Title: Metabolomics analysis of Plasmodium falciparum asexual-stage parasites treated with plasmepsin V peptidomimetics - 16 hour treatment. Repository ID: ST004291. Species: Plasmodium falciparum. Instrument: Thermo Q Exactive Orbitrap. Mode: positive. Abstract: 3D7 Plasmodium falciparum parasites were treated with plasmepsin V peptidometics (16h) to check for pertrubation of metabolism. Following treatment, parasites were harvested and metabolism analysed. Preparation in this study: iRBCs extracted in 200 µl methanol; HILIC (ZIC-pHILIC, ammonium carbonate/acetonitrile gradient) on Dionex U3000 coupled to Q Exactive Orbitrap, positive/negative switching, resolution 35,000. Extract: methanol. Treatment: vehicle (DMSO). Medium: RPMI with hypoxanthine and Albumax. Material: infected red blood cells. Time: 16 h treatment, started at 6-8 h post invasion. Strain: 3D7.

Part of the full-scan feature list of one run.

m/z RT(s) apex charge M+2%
466.843 318 6.6e4 - -
640.585 318 5.2e4 1 -
706.337 318 4.5e4 - -
190.107 318 4.1e4 - -
393.864 319 8.0e4 - -
781.597 319 6.7e4 - -
87.518 319 5.1e4 - -
864.785 319 5.1e4 - -
146.060 319 4.8e4 - -
677.662 319 4.2e4 - -
623.615 319 4.0e4 - -
614.809 320 1.3e5 - -
698.793 320 1.1e5 - -
161.096 320 1.0e5 - -
612.835 320 8.0e4 - -
885.796 320 6.5e4 1 -
422.891 320 5.7e4 - -
448.850 320 4.1e4 - -
837.545 320 3.7e4 - -
937.775 321 8.6e4 - -
320.904 321 6.8e4 - -
876.797 321 6.5e4 - -
772.582 321 6.1e4 - -
676.658 321 5.8e4 - -
1032.758 321 5.2e4 - -
499.828 321 5.1e4 - -
803.685 321 5.0e4 - -
674.642 321 4.6e4 - -
1116.739 321 4.0e4 - -
251.164 321 6.3e4 - -
623.826 321 5.1e4 - -
208.938 322 1.7e5 - -
620.596 322 4.9e4 - -
675.338 322 4.2e4 - -
169.949 323 6.6e4 - -
828.698 323 6.0e4 - -
831.698 324 5.3e4 - -
789.818 325 1.4e5 - -
592.837 325 1.3e5 - -
643.837 325 1.1e5 - -
